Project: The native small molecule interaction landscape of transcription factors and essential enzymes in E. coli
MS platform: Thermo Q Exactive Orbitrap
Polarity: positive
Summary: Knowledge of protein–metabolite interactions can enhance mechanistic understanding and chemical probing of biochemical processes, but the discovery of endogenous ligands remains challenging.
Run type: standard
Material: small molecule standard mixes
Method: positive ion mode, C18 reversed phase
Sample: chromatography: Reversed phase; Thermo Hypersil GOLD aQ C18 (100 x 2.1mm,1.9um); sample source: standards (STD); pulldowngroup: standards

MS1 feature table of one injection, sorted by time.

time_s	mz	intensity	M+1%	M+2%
36	277.019	4.2e4	-	-
36	224.988	4.1e4	-	-
36	239.004	3.8e4	-	-
36	316.910	3.7e4	-	-
37	231.990	2.2e5	-	-
37	227.975	2.2e5	-	-
37	205.001	2.2e5	-	-
37	260.034	2.1e5	-	-
37	182.941	1.8e5	-	-
37	275.009	1.7e5	-	-
37	207.969	1.7e5	-	-
37	262.001	1.7e5	-	-
37	286.925	1.4e5	-	-
37	157.990	1.4e5	-	-
37	303.004	1.2e5	-	-
37	206.959	1.1e5	-	-
37	261.021	1.1e5	-	-
37	276.017	9.4e4	-	-
37	343.915	9.0e4	-	-
37	221.013	8.7e4	-	-
37	241.003	8.5e4	-	-
37	197.957	8.3e4	-	-
37	234.035	8.3e4	-	-
37	327.900	7.8e4	-	-
37	214.029	6.3e4	-	-
37	374.933	5.5e4	-	-
37	186.034	5.2e4	-	-
37	340.890	4.7e4	-	-
37	246.028	4.3e4	-	-
38	193.970	1.9e5	-	-
38	342.887	1.8e5	-	-
38	251.975	1.4e5	-	-
38	159.007	1.0e5	-	-
38	441.804	9.0e4	-	-
38	312.925	8.8e4	-	-
38	341.916	8.0e4	-	-
38	361.926	7.2e4	-	-
38	279.967	6.4e4	-	-
38	282.935	5.9e4	-	-
38	210.964	4.2e4	-	-
38	349.975	4.1e4	-	-
38	244.973	4.0e4	-	-
38	207.876	3.5e4	-	-
38	283.933	3.5e4	-	-
39	165.938	2.0e5	-	-
39	234.988	1.6e5	-	-
39	200.952	1.1e5	-	-
39	298.947	1.0e5	-	-
39	246.862	8.2e4	-	-
39	326.892	7.7e4	-	-
39	199.022	7.5e4	-	-
39	486.801	6.6e4	-	-
39	412.850	5.7e4	-	-
39	162.969	5.3e4	-	-
39	154.947	4.5e4	-	-
39	300.975	4.4e4	-	-
39	310.017	4.4e4	-	-
39	311.918	4.2e4	-	-
39	292.925	4.1e4	-	-
39	180.961	4.1e4	-	-
39	276.910	4.1e4	-	-
39	206.917	4.0e4	-	-
39	202.873	3.8e4	-	-
39	277.203	3.3e4	-	-
40	195.960	2.1e5	-	-
40	173.023	2.1e5	-	-
40	187.002	8.5e4	-	-
40	362.908	7.2e4	-	-
40	249.004	5.9e4	-	-
40	306.906	5.9e4	-	-
40	228.153	5.7e4	-	-
40	159.946	5.5e4	-	-
40	165.007	5.4e4	-	-
40	223.118	2.8e4	-	-
40	272.980	2.6e4	-	-
41	266.169	2.1e5	-	-
41	382.918	1.3e5	-	-
41	313.994	1.2e5	-	-
41	225.037	1.1e5	-	-
41	194.977	7.0e4	-	-
41	218.996	5.2e4	-	-
41	268.886	2.9e4	-	-
41	215.034	2.5e4	-	-
42	308.143	1.6e5	-	-
42	310.041	9.6e4	-	-
42	186.969	8.3e4	-	-
42	193.029	6.9e4	-	-
42	282.993	6.3e4	-	-
42	217.988	6.1e4	-	-
42	202.984	6.0e4	-	-
42	352.957	5.9e4	-	-
42	342.049	4.7e4	-	-
43	232.027	7.4e4	-	-
43	264.035	7.0e4	-	-
43	280.080	6.4e4	-	-
43	409.966	5.7e4	-	-
44	293.992	1.7e5	-	-
44	262.878	4.3e4	-	-
44	261.984	3.5e4	-	-
45	209.129	8.7e4	-	-
45	189.123	6.0e4	-	-
45	220.884	3.5e4	-	-
45	180.888	3.0e4	-	-
45	334.837	2.5e4	-	-
45	203.881	2.3e4	-	-
45	240.891	1.9e4	-	-
45	164.948	1.8e4	-	-
45	326.879	1.8e4	-	-
46	192.972	1.1e5	-	-
46	332.858	3.7e4	-	-
46	286.871	3.0e4	-	-
46	263.876	3.0e4	-	-
46	379.834	1.7e4	-	-
46	349.811	1.7e4	-	-
47	277.007	8.5e4	-	-
47	274.897	6.0e4	-	-
47	279.005	4.0e4	-	-
47	408.788	3.8e4	-	-
47	183.949	3.5e4	-	-
47	267.172	2.8e4	-	-
47	308.216	2.8e4	-	-
47	345.346	2.1e4	-	-
47	313.847	1.9e4	-	-
47	296.900	1.9e4	-	-
47	294.884	1.7e4	-	-
48	281.912	1.7e5	-	-
48	258.902	1.5e5	-	-
48	160.953	9.5e4	-	-
48	218.868	9.3e4	-	-
48	236.878	4.4e4	-	-
48	284.894	4.3e4	-	-
48	422.804	4.0e4	-	-
48	363.790	3.7e4	-	-
48	220.956	2.9e4	-	-
48	226.923	2.8e4	-	-
48	278.888	2.6e4	-	-
48	318.792	2.6e4	-	-
48	219.876	2.5e4	-	-
48	220.004	2.0e4	-	-
48	274.851	1.7e4	-	-
50	295.892	1.2e5	-	-
50	267.897	1.2e5	-	-
50	208.883	7.7e4	-	-
50	309.908	6.8e4	-	-
50	272.855	5.9e4	-	-
50	262.894	4.7e4	-	-
50	197.891	3.9e4	-	-
50	196.920	3.7e4	-	-
50	226.894	3.4e4	-	-
50	272.917	3.0e4	-	-
50	171.033	2.8e4	-	-
50	222.160	2.7e4	-	-
50	256.906	2.7e4	-	-
50	241.118	2.6e4	-	-
50	225.886	2.4e4	-	-
50	260.879	2.3e4	-	-
50	254.844	2.1e4	-	-
50	388.887	1.7e4	-	-
51	165.102	9.0e4	-	-
51	178.964	8.9e4	-	-
51	228.171	7.8e4	-	-
51	378.963	5.6e4	-	-
51	265.166	5.6e4	-	-
51	327.863	4.0e4	-	-
52	264.153	9.4e4	-	-
52	325.043	5.7e4	-	-
52	218.129	4.2e4	-	-
52	211.144	3.1e4	-	-
52	311.313	1.9e4	-	-
52	185.176	1.9e4	-	-
53	313.036	2.1e5	-	-
53	235.998	2.0e5	-	-
53	189.007	1.6e5	-	-
53	281.027	1.6e5	-	-
53	241.019	1.6e5	-	-
53	252.996	1.5e5	-	-
53	214.964	1.4e5	-	-
53	318.004	1.4e5	-	-
53	259.998	1.3e5	-	-
53	232.003	1.2e5	-	-
53	249.011	1.2e5	-	-
53	158.974	1.2e5	-	-
53	222.946	1.2e5	-	-
53	342.997	1.2e5	-	-
53	207.045	1.1e5	-	-
53	175.018	1.1e5	-	-
53	253.032	1.1e5	-	-
53	305.986	1.1e5	-	-
53	230.979	1.0e5	-	-
53	341.989	9.3e4	-	-
53	304.904	9.3e4	-	-
53	220.996	9.2e4	-	-
53	335.923	8.4e4	-	-
53	320.949	8.1e4	-	-
53	195.024	8.1e4	-	-
53	364.908	8.0e4	-	-
53	262.988	7.7e4	-	-
53	206.980	7.4e4	-	-
53	209.040	7.4e4	-	-
53	222.990	7.4e4	-	-
